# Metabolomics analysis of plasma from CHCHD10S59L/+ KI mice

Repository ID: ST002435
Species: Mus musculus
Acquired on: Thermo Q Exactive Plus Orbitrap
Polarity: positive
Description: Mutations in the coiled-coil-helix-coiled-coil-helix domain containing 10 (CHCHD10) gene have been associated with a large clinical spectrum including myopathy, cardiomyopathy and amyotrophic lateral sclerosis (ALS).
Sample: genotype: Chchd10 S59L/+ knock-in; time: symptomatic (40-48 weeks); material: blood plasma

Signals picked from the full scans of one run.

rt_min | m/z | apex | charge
8.01 | 58.066 | 3.5e5 | -
8.02 | 86.061 | 1.0e6 | -
8.03 | 677.461 | 9.5e5 | -
8.03 | 106.087 | 1.4e6 | -
8.04 | 106.116 | 3.8e5 | -
8.04 | 676.446 | 1.7e6 | 1
8.04 | 151.116 | 4.0e5 | -
8.05 | 61.041 | 4.9e5 | -
8.05 | 313.212 | 7.0e5 | -
8.06 | 232.160 | 6.1e5 | -
8.06 | 104.138 | 4.1e5 | -
8.06 | 104.085 | 3.6e5 | -
8.07 | 106.087 | 1.5e6 | -
8.07 | 88.076 | 1.4e6 | -
8.08 | 676.477 | 6.3e5 | -
8.08 | 59.074 | 5.5e5 | -
8.08 | 58.066 | 2.3e6 | -
8.08 | 206.107 | 5.4e5 | -
8.08 | 130.089 | 5.0e5 | -
8.08 | 207.207 | 3.0e5 | -
8.09 | 243.183 | 3.2e5 | -
8.09 | 88.076 | 1.4e6 | -
8.09 | 73.029 | 3.0e5 | -
8.10 | 203.082 | 4.3e5 | -
8.11 | 734.500 | 6.6e5 | 1
8.11 | 114.092 | 5.1e5 | -
8.11 | 74.061 | 4.2e5 | -
8.13 | 88.076 | 1.5e6 | -
8.14 | 74.097 | 1.1e6 | -
8.14 | 639.260 | 3.8e5 | 1
8.14 | 126.092 | 3.4e5 | -
8.15 | 718.467 | 3.0e5 | -
8.15 | 716.452 | 3.8e5 | -
8.16 | 280.140 | 7.6e5 | 1
8.16 | 61.041 | 4.9e5 | -
8.16 | 674.442 | 7.7e5 | 1
8.16 | 686.440 | 4.2e5 | 1
8.16 | 307.203 | 4.2e5 | -
8.17 | 672.424 | 1.9e6 | 1
8.17 | 688.398 | 1.3e6 | 1
